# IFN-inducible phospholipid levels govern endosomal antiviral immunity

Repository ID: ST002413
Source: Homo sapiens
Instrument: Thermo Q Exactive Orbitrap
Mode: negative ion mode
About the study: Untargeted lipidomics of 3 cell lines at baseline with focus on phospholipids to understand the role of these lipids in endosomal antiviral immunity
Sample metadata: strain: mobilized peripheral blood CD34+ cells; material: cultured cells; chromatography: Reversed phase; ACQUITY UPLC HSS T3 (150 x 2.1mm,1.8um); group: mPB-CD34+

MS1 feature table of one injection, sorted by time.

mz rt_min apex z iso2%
213.1136 2.09 6.1e3 - -
250.1458 2.09 4.0e3 - -
201.0781 2.09 4.0e3 - -
285.2084 2.09 3.9e3 - -
150.0667 2.10 3.4e4 - -
181.0869 2.10 5.1e3 - -
198.0885 2.10 4.3e3 - -
160.9764 2.11 5.6e3 - -
200.9039 2.11 5.2e3 - -
251.1156 2.11 4.6e3 - -
223.1093 2.11 4.4e3 - -
237.1867 2.11 4.4e3 - -
204.0781 2.12 3.9e3 - -
210.0887 2.12 3.9e3 - -
437.8540 2.12 3.8e3 - -
176.8589 2.13 1.3e4 - -
200.1374 2.13 3.9e3 - -
159.0145 2.13 3.9e3 - -
273.8472 2.14 6.6e3 - -
171.1137 2.14 5.5e3 - -
222.0889 2.14 4.9e3 - -
305.0700 2.14 4.1e3 - -
237.9722 2.15 5.6e3 - -
248.1413 2.16 1.0e4 - -
189.0075 2.16 7.3e3 - -
192.1143 2.17 1.3e4 - -
224.1410 2.17 9.3e3 - -
160.9764 2.17 5.8e3 - -
284.1628 2.17 3.9e3 - -
170.0933 2.17 3.8e3 - -
154.9469 2.18 4.1e3 - -
343.2142 2.19 1.7e4 - -
163.0397 2.19 3.8e3 - -
218.9588 2.19 4.3e3 - -
358.8710 2.19 4.2e3 - -
1365.9768 2.20 4.6e3 - -
256.1212 2.20 3.8e3 - -
171.0673 2.21 1.4e4 - -
171.0273 2.21 4.9e3 - -
236.8710 2.21 3.9e3 - -
